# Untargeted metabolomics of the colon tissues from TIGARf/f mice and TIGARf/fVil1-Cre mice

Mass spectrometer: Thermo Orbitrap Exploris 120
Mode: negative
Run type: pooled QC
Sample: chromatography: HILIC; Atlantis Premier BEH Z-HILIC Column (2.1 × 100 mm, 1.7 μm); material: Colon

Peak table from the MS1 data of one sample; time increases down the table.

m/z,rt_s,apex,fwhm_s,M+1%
71.0139,207,1.8e6,6,-
319.0801,207,8.8e5,8,-
197.0316,207,7.3e5,3,-
265.0545,207,6.8e5,7,-
208.9346,207,6.1e5,4,-
263.0580,207,4.8e5,3,-
241.0013,207,4.7e5,5,-
172.0979,207,4.6e5,7,-
78.9590,207,4.6e5,2,-
379.0685,207,4.1e5,3,-
315.1562,207,4.1e5,3,-
212.0234,208,4.4e6,2,5
136.8917,208,4.2e6,2,-
343.0504,208,2.2e6,4,12
163.0612,208,1.9e6,2,-
194.0493,208,1.8e6,5,-
135.8948,208,1.7e6,27,-
144.0666,208,1.3e6,5,-
169.8315,208,1.2e6,10,-
404.1324,208,1.1e6,3,-
156.9123,208,1.1e6,4,-
180.0336,208,5.8e5,4,-
342.0540,208,5.8e5,4,-
152.9959,208,4.2e5,2,-
467.1920,208,2.2e6,5,-
199.0724,208,2.0e6,8,14
100.0768,208,1.3e6,4,-
245.1143,208,7.3e5,4,-
173.0932,208,6.5e5,4,-
330.1307,208,6.0e5,3,26
138.9238,208,4.2e5,6,-
124.0074,208,2.2e6,3,-
167.0132,208,1.9e6,2,-
135.0313,208,1.2e6,1,-
224.0404,208,6.8e5,3,-
74.9619,208,4.0e5,3,-
160.8421,208,3.5e6,3,-
180.8596,208,4.2e5,17,-
169.0618,209,1.8e6,2,9
117.0194,209,8.4e5,11,-
132.8679,209,4.8e6,2,-
134.8661,209,1.5e6,12,-
127.0513,209,1.3e6,4,-
135.0312,209,1.2e6,1,-
125.0721,209,7.0e5,4,-
134.8649,209,2.6e6,5,-
136.8633,209,1.4e6,4,-
468.1954,209,5.3e5,5,-
256.0592,209,5.2e5,4,-
112.9993,209,4.5e5,7,-
145.0619,210,1.3e6,4,-
151.0262,210,8.6e5,18,-
99.9258,210,6.7e5,4,-
82.9610,210,5.8e5,5,-
163.0612,210,1.3e6,2,-
168.9893,210,1.6e6,24,-
163.0248,210,1.1e6,1,-
361.0901,211,3.5e6,9,14
203.0674,211,1.9e6,5,-
337.0445,211,1.3e6,5,14
366.1035,211,1.0e6,4,-
242.1146,211,4.0e5,3,-
145.0507,211,4.0e5,10,-
116.0353,211,3.5e6,1,-
160.8420,211,3.0e6,4,-
173.0568,211,2.8e6,4,-
158.0459,211,1.8e6,4,-
145.0143,211,1.2e6,4,-
114.9195,211,7.8e5,20,-
232.9247,211,4.4e5,10,-
164.0814,211,4.0e5,4,-
243.0622,211,4.1e6,4,11
73.0295,211,1.2e6,10,-
142.0510,211,7.3e5,8,-
197.9580,211,5.9e5,8,-
345.1774,211,4.0e5,3,-
173.0091,212,2.8e6,11,-
266.0509,212,2.5e6,7,-
144.0666,212,1.8e6,3,-
188.0735,212,1.1e6,4,24
117.0194,212,1.1e6,4,-
391.0253,212,8.6e5,3,-
326.0518,212,7.5e5,4,-
203.1037,212,7.2e5,3,-
253.9736,212,6.6e5,4,-
376.1178,212,5.1e5,3,-
225.0881,212,5.0e5,3,-
100.0768,212,1.7e6,3,9
156.9123,212,1.4e6,6,-
131.0350,212,1.3e6,11,-
340.1032,212,1.3e6,3,22
317.0645,212,9.2e5,8,-
130.0510,212,8.2e5,3,-
245.0434,212,6.5e5,4,-
347.0355,212,5.6e5,2,-
204.0333,212,5.5e5,7,-
158.9106,212,5.3e5,5,-
289.0373,212,5.1e5,4,-
321.0036,212,5.0e5,3,-
319.0615,212,4.9e5,3,-
98.0611,212,4.5e5,5,-
359.0745,212,4.3e5,5,-
318.0102,212,4.1e5,3,-
350.1258,212,4.0e5,3,-
126.0309,212,4.0e5,20,-
99.0088,212,3.1e6,2,7
101.0244,212,2.5e6,10,-
112.9225,212,2.4e6,13,-
221.0667,212,1.8e6,2,-
217.1194,212,1.3e6,2,-
135.0313,212,1.3e6,3,-
98.0248,212,1.1e6,5,-
266.9985,212,1.0e6,2,-
465.1027,212,8.9e5,3,-
112.9881,212,7.7e5,4,-
158.9391,212,7.3e5,12,-
104.0353,212,6.8e5,4,-
221.0529,212,5.8e5,2,-
306.0767,212,5.4e5,4,-
175.0248,212,5.0e5,2,-
72.0455,212,4.8e5,4,-
217.9968,212,4.4e5,9,-
166.9838,212,4.4e5,3,-
326.0178,212,4.3e5,2,-
321.0772,212,4.0e5,7,-
197.8079,212,3.0e6,6,7
277.0736,212,1.3e6,2,-
246.1095,212,1.2e6,3,16
75.0088,212,1.2e6,13,-
116.9286,212,7.3e5,15,-
386.1200,212,6.2e5,3,-
116.9177,212,4.4e5,6,-
158.9092,212,3.9e5,3,-
116.0353,213,4.8e6,3,-
74.0248,213,3.7e6,4,-
142.9986,213,2.4e6,5,-
87.0087,213,2.2e6,5,-
204.0877,213,1.5e6,3,-
194.9058,213,1.3e6,3,-
187.1088,213,1.2e6,3,-
546.1595,213,8.9e5,3,-
83.0138,213,7.6e5,4,-
208.9858,213,7.6e5,5,-
244.0939,213,7.4e5,3,-
115.0037,213,6.8e5,4,-
84.0455,213,6.5e5,4,-
295.1299,213,6.0e5,7,-
208.8453,213,5.7e5,2,-
150.8867,213,5.4e5,3,-
274.1119,213,5.4e5,2,-
152.8837,213,5.4e5,3,-
429.1259,213,4.4e5,4,-
173.0091,213,3.8e6,3,8
191.0197,213,2.9e6,3,8
402.1168,213,2.8e6,2,15
126.0197,213,2.4e6,2,-
71.0139,213,2.4e6,4,-
163.0612,213,2.4e6,3,9
85.0295,213,2.2e6,9,-
145.0143,213,2.0e6,3,-
268.8009,213,1.6e6,3,-
179.0561,213,1.4e6,3,-
147.0299,213,1.3e6,5,-
294.9934,213,1.2e6,2,-
270.7980,213,1.1e6,3,-
266.8039,213,1.1e6,2,-
261.0424,213,1.0e6,2,-
210.8423,213,1.0e6,3,-
132.9002,213,9.1e5,13,-
337.0949,213,7.8e5,4,-
359.1242,213,7.2e5,2,28
126.9051,213,7.2e5,4,-
137.8919,213,7.1e5,7,-
161.0455,213,7.0e5,9,-
283.2643,213,6.2e5,26,-
272.7951,213,5.8e5,2,-
170.8333,213,4.6e5,2,-
309.0456,213,4.3e5,3,-
177.0405,213,4.1e5,3,-
351.0735,213,2.3e6,2,11
231.0986,213,1.5e6,3,-
335.0428,213,1.2e6,1,-
379.0685,213,1.0e6,2,-
411.0947,213,8.0e5,2,-
363.0370,213,7.9e5,2,-
217.0524,213,5.5e5,2,-
350.0771,213,5.1e5,2,-
427.1260,213,5.0e5,5,-
334.0464,213,4.8e5,1,-
274.1045,213,4.4e5,2,-
337.0401,213,4.4e5,2,-
304.1150,213,4.3e5,2,-
87.0089,213,1.7e6,2,-
161.0092,213,1.2e6,5,-
218.9947,213,4.3e5,4,-
142.9986,214,1.7e6,3,-
153.8686,214,1.2e6,4,-
201.8020,214,4.9e5,6,-
197.8079,214,3.7e6,1,-
195.8108,214,2.9e6,4,4
